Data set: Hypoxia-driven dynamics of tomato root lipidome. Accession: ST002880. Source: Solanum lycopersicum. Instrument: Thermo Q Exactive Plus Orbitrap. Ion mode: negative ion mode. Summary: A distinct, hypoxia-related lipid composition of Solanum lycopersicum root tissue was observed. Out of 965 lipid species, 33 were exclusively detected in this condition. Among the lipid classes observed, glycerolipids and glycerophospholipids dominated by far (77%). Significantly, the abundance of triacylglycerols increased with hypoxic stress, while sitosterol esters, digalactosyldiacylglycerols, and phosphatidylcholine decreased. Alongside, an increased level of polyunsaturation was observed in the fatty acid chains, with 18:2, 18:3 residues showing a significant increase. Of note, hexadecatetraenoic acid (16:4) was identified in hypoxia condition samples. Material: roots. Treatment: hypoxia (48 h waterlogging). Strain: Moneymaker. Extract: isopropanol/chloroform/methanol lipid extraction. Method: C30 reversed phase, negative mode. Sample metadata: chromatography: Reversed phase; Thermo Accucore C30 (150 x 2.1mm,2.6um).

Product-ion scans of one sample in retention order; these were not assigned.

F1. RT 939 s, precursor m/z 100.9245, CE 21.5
**large (over 25%)** 100.932	100.925	99.924
**small (up to 25%)** 100.967

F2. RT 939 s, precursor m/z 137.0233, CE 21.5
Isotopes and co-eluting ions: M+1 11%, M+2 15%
**large (over 25%)** 69.923	137.023	93.033
**small (up to 25%)** 93.045	133.899

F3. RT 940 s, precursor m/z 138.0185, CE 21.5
**large (over 25%)** 138.019
**small (up to 25%)** 111.008	108.021	117.928

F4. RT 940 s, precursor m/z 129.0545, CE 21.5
**large (over 25%)** 85.028	84.983	101.023	129.055	120.832

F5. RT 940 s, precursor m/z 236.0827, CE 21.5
**large (over 25%)** 178.040	176.024	174.009
**small (up to 25%)** 236.083	91.930	103.919	87.924	107.926	71.040

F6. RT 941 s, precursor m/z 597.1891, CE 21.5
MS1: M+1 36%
**large (over 25%)** 158.975	115.919
**small (up to 25%)** 100.932	112.984	383.778	576.897	57.927	250.094

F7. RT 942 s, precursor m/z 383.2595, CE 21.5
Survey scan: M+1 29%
**large (over 25%)** 383.259
**small (up to 25%)** 224.277

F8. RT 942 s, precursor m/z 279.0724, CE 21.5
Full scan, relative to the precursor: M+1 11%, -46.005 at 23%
**large (over 25%)** 129.018	99.007	82.015

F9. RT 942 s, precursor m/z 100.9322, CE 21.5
**large (over 25%)** 100.932
**small (up to 25%)** 71.078	71.074	57.033

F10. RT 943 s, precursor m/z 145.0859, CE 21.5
**large (over 25%)** 115.919	100.932
**small (up to 25%)** 116.919	101.059	70.058	83.049	145.086	99.924	99.080

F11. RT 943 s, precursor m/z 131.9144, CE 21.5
**large (over 25%)** 115.919
**small (up to 25%)** 99.924	100.932

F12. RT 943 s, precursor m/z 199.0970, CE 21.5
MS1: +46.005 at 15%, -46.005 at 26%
**large (over 25%)** 199.097	155.107	156.894	96.925
**small (up to 25%)** 166.890	152.915	108.925	93.081

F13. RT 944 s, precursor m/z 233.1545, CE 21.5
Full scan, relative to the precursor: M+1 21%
**large (over 25%)** 233.154
**small (up to 25%)** 188.942	97.064	83.049	159.065

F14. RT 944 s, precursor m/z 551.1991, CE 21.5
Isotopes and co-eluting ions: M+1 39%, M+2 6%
**large (over 25%)** 112.984
**small (up to 25%)** 68.994

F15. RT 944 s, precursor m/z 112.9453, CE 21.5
**large (over 25%)** 68.994

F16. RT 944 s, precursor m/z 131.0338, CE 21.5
**large (over 25%)** 113.925	87.044	99.924	131.034	85.064
**small (up to 25%)** 69.033	62.002

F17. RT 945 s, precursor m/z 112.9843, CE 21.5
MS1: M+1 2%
**large (over 25%)** 68.994
**small (up to 25%)** 112.984

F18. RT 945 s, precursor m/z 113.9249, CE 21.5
**large (over 25%)** 68.994	69.998	113.925	68.984
**small (up to 25%)** 68.988	97.930

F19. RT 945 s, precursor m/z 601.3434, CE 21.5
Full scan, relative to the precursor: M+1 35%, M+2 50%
**large (over 25%)** 565.367

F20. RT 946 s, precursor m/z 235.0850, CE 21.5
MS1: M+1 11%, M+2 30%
**large (over 25%)** 145.016	146.958	90.932	102.932	89.924	145.930	173.011
**small (up to 25%)** 103.919	68.100

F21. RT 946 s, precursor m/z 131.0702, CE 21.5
**large (over 25%)** 87.044	113.925	131.070	85.064	99.924
**small (up to 25%)** 69.033	76.085

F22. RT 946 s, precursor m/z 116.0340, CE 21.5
**large (over 25%)** 99.924
**small (up to 25%)** 100.924

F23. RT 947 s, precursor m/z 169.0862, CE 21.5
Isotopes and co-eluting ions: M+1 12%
**large (over 25%)** 125.096	169.086
**small (up to 25%)** 71.049	125.059	123.080

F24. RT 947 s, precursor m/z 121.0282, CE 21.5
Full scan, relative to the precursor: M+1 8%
**large (over 25%)** 121.028
**small (up to 25%)** 70.886	94.028	70.882

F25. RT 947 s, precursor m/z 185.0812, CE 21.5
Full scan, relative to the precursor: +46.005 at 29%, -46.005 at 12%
**large (over 25%)** 141.091	70.068	156.894	185.081	140.899
**small (up to 25%)** 125.096	59.012

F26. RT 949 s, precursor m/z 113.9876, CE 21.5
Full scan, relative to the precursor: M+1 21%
**large (over 25%)** 68.994	69.998
**small (up to 25%)** 113.988	97.930

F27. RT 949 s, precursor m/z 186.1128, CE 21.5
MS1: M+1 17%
**large (over 25%)** 186.113	125.096
**small (up to 25%)** 158.892	142.897	84.868

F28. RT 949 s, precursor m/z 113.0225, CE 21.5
**large (over 25%)** 68.994

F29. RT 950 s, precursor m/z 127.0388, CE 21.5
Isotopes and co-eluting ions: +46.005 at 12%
**large (over 25%)** 83.048	127.039	116.016	85.028	70.041

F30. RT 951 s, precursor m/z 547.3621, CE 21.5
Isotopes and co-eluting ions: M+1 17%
**large (over 25%)** 112.984
**small (up to 25%)** 71.190	71.194	221.809	144.429	125.640	106.876	73.691	51.449	98.207

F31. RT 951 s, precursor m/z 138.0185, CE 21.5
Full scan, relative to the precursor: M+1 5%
**large (over 25%)** 138.018	68.992
**small (up to 25%)** 68.988	108.020

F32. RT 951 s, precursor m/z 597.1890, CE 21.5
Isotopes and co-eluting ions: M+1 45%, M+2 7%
**large (over 25%)** 158.975	115.919
**small (up to 25%)** 100.932	112.984	550.522	52.925

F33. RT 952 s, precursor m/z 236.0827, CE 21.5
**large (over 25%)** 178.040	176.024	174.009
**small (up to 25%)** 103.919	236.084	91.930	107.925	194.943	210.103	190.928

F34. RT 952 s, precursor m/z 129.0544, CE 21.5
**large (over 25%)** 85.028	129.054	99.924	84.984	101.023	97.119	68.895

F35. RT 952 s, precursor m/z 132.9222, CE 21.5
**large (over 25%)** 115.919
**small (up to 25%)** 132.922	100.932	116.920

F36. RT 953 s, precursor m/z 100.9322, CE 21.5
**large (over 25%)** 100.932
**small (up to 25%)** 54.065

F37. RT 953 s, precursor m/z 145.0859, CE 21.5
**large (over 25%)** 115.919	100.932
**small (up to 25%)** 83.049	116.919	101.059	145.086	99.924	116.927	101.932	99.080

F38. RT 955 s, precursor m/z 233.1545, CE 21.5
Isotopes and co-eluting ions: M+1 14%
**large (over 25%)** 233.154
**small (up to 25%)** 188.942	83.049	98.997

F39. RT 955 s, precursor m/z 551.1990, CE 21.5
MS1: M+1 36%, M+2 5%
**large (over 25%)** 112.984
**small (up to 25%)** 68.994

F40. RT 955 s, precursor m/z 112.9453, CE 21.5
**large (over 25%)** 68.994

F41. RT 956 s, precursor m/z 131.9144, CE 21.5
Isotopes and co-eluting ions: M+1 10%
**large (over 25%)** 115.919
**small (up to 25%)** 99.924	100.932

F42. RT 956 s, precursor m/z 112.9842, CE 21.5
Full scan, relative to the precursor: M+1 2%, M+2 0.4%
**large (over 25%)** 68.994
**small (up to 25%)** 112.984

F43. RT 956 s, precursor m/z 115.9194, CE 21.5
**large (over 25%)** 115.919
**small (up to 25%)** 99.924

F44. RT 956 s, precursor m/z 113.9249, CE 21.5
**large (over 25%)** 68.994	69.998	113.925
**small (up to 25%)** 97.929

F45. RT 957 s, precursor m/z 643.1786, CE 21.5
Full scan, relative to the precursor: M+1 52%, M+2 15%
**large (over 25%)** 158.975	115.919
**small (up to 25%)** 100.932	149.046	461.244	433.130	152.903

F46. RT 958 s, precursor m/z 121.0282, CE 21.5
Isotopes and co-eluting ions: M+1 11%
**large (over 25%)** 121.028
**small (up to 25%)** 70.885	94.028

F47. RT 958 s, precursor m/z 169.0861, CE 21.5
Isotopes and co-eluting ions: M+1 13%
**large (over 25%)** 125.096	169.086
**small (up to 25%)** 70.003	69.999	125.060	71.048

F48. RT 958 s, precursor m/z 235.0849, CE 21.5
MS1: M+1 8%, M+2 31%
**large (over 25%)** 145.016	71.027	90.932	103.918	128.984	146.959	202.939	102.932
**small (up to 25%)** 106.927	145.929

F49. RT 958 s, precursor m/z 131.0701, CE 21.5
**large (over 25%)** 113.925	87.044	131.070	99.924	85.064
**small (up to 25%)** 100.097	85.984

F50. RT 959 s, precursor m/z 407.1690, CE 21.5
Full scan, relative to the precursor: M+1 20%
**large (over 25%)** 112.984
**small (up to 25%)** 68.994	281.855	85.969

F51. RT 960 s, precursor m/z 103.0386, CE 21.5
**large (over 25%)** 57.033	103.039	100.925
**small (up to 25%)** 59.049	85.897

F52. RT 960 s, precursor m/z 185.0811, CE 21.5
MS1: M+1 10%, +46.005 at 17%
**large (over 25%)** 156.894	140.899	141.091	185.081
**small (up to 25%)** 125.096	138.890	139.889	123.080	68.879

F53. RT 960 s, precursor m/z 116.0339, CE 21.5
**large (over 25%)** 99.924
**small (up to 25%)** 71.012

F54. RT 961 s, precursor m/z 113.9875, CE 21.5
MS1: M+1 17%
**large (over 25%)** 68.994	69.998
**small (up to 25%)** 113.988	97.930	71.078

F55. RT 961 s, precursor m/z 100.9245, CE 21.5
**large (over 25%)** 100.932	100.925	99.924
**small (up to 25%)** 100.902	100.965

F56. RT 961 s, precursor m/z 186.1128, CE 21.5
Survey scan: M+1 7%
**large (over 25%)** 186.113	125.096
**small (up to 25%)** 158.892	142.897	139.888	142.094	142.123	141.904	127.888	131.130

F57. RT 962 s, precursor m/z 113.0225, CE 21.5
**large (over 25%)** 68.994

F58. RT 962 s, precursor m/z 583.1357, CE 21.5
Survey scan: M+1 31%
**large (over 25%)** 144.922	115.920
**small (up to 25%)** 100.932	376.234	283.108	405.118	55.990	56.075

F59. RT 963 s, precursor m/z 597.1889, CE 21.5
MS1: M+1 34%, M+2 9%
**large (over 25%)** 158.975	115.919
**small (up to 25%)** 112.984	100.932

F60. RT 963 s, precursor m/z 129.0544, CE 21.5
**large (over 25%)** 70.886	99.924	85.028	129.054
**small (up to 25%)** 62.993

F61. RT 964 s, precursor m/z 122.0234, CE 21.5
**large (over 25%)** 122.023	94.028
**small (up to 25%)** 52.060

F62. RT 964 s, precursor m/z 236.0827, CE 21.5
**large (over 25%)** 176.025	178.040	103.919
**small (up to 25%)** 174.009	91.930	236.083	204.940	203.940	145.930	190.928

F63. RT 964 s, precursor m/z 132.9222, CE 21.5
**large (over 25%)** 115.919
**small (up to 25%)** 132.922	100.932	116.919

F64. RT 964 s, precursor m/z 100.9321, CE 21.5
**large (over 25%)** 100.932
**small (up to 25%)** 83.929

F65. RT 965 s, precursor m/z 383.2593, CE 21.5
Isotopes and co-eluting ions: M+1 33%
**large (over 25%)** 383.259
**small (up to 25%)** 185.871

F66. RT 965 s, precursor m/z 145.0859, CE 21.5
**large (over 25%)** 115.919	100.932
**small (up to 25%)** 116.919	101.932	99.924	116.927	83.049

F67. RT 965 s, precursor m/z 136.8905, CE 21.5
**large (over 25%)** 136.890	93.033
**small (up to 25%)** 111.111

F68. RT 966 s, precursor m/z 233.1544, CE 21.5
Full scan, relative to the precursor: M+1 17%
**large (over 25%)** 233.154
**small (up to 25%)** 201.940	188.943	83.049	200.939	153.855	146.032

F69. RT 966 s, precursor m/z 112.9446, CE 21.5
**large (over 25%)** 68.994

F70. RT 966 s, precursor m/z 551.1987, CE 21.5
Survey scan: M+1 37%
**large (over 25%)** 112.984
**small (up to 25%)** 70.060	68.994

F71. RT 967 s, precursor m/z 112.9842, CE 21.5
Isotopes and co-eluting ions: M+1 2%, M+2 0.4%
**large (over 25%)** 68.994
**small (up to 25%)** 112.984

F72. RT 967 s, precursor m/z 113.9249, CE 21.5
**large (over 25%)** 113.925	69.998	68.994
**small (up to 25%)** 97.930	59.049

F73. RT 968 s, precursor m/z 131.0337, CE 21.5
**large (over 25%)** 113.925	87.044	99.924
**small (up to 25%)** 131.034	85.064	113.023	61.886

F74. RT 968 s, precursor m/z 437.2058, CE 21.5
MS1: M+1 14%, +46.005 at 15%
**large (over 25%)** 112.984
**small (up to 25%)** 68.994

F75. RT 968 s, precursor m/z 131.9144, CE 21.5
**large (over 25%)** 115.919
**small (up to 25%)** 99.924	70.847	100.932

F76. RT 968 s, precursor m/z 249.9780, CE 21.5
**large (over 25%)** 204.980	179.204	103.919	78.030

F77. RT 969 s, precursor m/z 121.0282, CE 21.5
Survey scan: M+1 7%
**large (over 25%)** 121.028
**small (up to 25%)** 70.879	94.029	53.918

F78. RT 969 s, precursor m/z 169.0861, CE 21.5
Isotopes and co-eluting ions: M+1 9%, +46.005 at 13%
**large (over 25%)** 125.096	169.086
**small (up to 25%)** 70.003	71.049	69.999	125.060	123.080

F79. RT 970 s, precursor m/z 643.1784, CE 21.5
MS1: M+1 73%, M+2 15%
**large (over 25%)** 158.975	115.919
**small (up to 25%)** 100.932	488.741	561.907	466.463	307.092	154.816	59.048

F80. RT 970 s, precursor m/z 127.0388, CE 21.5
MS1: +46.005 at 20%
**large (over 25%)** 71.081	83.049	127.039
**small (up to 25%)** 90.858	93.950

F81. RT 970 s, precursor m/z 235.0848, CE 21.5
**large (over 25%)** 146.959	145.016	90.932	128.984	106.927	102.932	103.919	176.024	178.040	184.911

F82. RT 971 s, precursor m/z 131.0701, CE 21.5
**large (over 25%)** 113.925	131.070	87.044	71.078	85.064
**small (up to 25%)** 99.924	57.076	107.864

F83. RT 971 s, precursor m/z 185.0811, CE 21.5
**large (over 25%)** 141.091	156.894	185.081	140.899
**small (up to 25%)** 125.096	123.080	108.874	115.039

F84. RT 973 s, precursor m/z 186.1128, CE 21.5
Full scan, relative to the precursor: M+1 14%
**large (over 25%)** 186.113	69.004	125.096
**small (up to 25%)** 158.893	142.897

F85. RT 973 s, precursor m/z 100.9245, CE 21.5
**large (over 25%)** 100.925
**small (up to 25%)** 52.020

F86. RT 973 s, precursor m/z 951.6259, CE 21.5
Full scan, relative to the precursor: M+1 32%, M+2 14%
**large (over 25%)** 68.946	397.135	255.232	269.249	379.123
**small (up to 25%)** 68.942	415.144	635.364	649.376	667.396

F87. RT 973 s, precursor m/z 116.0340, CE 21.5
**large (over 25%)** 99.924
**small (up to 25%)** 73.028	100.925	116.034

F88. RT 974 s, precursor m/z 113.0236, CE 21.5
**large (over 25%)** 68.994

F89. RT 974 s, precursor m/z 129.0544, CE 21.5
**large (over 25%)** 85.028	129.055	84.983	101.023
**small (up to 25%)** 99.924

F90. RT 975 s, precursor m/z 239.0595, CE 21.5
**large (over 25%)** 223.028	195.139
**small (up to 25%)** 70.882	70.887	154.063	213.090	82.050

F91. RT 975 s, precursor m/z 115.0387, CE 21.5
**large (over 25%)** 99.924	68.994
**small (up to 25%)** 70.945	97.930	70.941	115.039	71.049	91.059

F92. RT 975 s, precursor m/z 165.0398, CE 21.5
**large (over 25%)** 149.009	165.040	121.028
**small (up to 25%)** 121.064

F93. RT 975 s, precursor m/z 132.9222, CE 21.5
**large (over 25%)** 115.919
**small (up to 25%)** 132.922	100.932	116.920

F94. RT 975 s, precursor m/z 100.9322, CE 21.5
**large (over 25%)** 100.932
**small (up to 25%)** 57.033	94.022	90.115

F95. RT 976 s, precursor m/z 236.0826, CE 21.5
**large (over 25%)** 178.040	176.024	103.919
**small (up to 25%)** 174.009	91.930	236.083	135.993	107.925	53.013	200.070

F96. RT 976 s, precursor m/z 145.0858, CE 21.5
**large (over 25%)** 115.919	100.932
**small (up to 25%)** 101.059	116.919	83.049	145.086	99.924	99.080	101.933

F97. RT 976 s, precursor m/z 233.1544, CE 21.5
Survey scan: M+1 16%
**large (over 25%)** 233.154
**small (up to 25%)** 159.065	175.204	57.033	188.942	150.175	143.062	64.048

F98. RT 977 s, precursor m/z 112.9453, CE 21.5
**large (over 25%)** 68.994

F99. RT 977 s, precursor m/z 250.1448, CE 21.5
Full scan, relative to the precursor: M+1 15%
**large (over 25%)** 250.145
**small (up to 25%)** 70.828	70.833	134.986	134.325	115.295	91.728	55.041	50.843

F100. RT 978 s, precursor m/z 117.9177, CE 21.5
**large (over 25%)** 99.924	117.918
**small (up to 25%)** 100.925

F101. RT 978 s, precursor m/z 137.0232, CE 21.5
**large (over 25%)** 137.023	93.033
**small (up to 25%)** 93.044

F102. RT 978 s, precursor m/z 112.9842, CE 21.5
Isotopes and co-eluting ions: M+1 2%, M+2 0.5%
**large (over 25%)** 68.994
**small (up to 25%)** 112.984

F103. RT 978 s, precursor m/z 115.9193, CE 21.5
**large (over 25%)** 115.919
**small (up to 25%)** 99.924	70.904	73.028

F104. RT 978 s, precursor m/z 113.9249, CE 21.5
**large (over 25%)** 68.994	69.998	113.925

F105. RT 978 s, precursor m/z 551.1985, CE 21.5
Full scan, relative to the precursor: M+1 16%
**large (over 25%)** 112.984
**small (up to 25%)** 68.994

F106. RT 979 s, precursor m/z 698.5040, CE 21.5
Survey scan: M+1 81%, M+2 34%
**large (over 25%)** 158.974	115.919
**small (up to 25%)** 100.932	219.571	97.269	97.263

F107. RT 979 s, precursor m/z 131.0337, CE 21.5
**large (over 25%)** 87.044	113.925	131.034	85.064
**small (up to 25%)** 99.924	52.968	113.106	89.864

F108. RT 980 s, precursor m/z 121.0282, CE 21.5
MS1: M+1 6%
**large (over 25%)** 121.028
**small (up to 25%)** 70.879	94.028

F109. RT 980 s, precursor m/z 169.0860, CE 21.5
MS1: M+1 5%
**large (over 25%)** 125.096	169.086
**small (up to 25%)** 71.049	97.064	125.060

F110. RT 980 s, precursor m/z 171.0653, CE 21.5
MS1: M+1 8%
**large (over 25%)** 127.075	171.065	127.111
**small (up to 25%)** 109.065	76.987	99.080	128.078	111.080

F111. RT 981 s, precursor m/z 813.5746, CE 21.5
**large (over 25%)** 269.249	279.232
**small (up to 25%)** 235.082	253.093	726.521	505.342	255.235	361.371	572.682	110.888

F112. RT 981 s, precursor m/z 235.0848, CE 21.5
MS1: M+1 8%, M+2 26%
**large (over 25%)** 145.016	146.959	90.932	176.024	106.927
**small (up to 25%)** 173.011	178.040	103.919	128.984	55.912

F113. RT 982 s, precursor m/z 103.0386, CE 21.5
**large (over 25%)** 57.033	71.042	103.039
**small (up to 25%)** 59.049	100.924

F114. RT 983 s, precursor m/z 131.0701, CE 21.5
**large (over 25%)** 87.044	113.925	131.070	85.064	99.924
**small (up to 25%)** 59.012	56.086	74.910

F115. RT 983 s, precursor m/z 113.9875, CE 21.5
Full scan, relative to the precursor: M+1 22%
**large (over 25%)** 68.994	69.998
**small (up to 25%)** 113.988	71.078	97.930

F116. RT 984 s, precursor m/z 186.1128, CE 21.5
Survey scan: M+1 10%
**large (over 25%)** 186.113	125.096
**small (up to 25%)** 158.892	142.897	97.065	141.904	142.095	99.925

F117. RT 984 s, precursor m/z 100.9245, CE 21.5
**large (over 25%)** 100.932	100.925	99.924
**small (up to 25%)** 100.903	101.023

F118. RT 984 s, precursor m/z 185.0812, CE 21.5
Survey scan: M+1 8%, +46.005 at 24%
**large (over 25%)** 141.091	185.081	156.894	140.899	125.096
**small (up to 25%)** 123.080	113.096	59.012
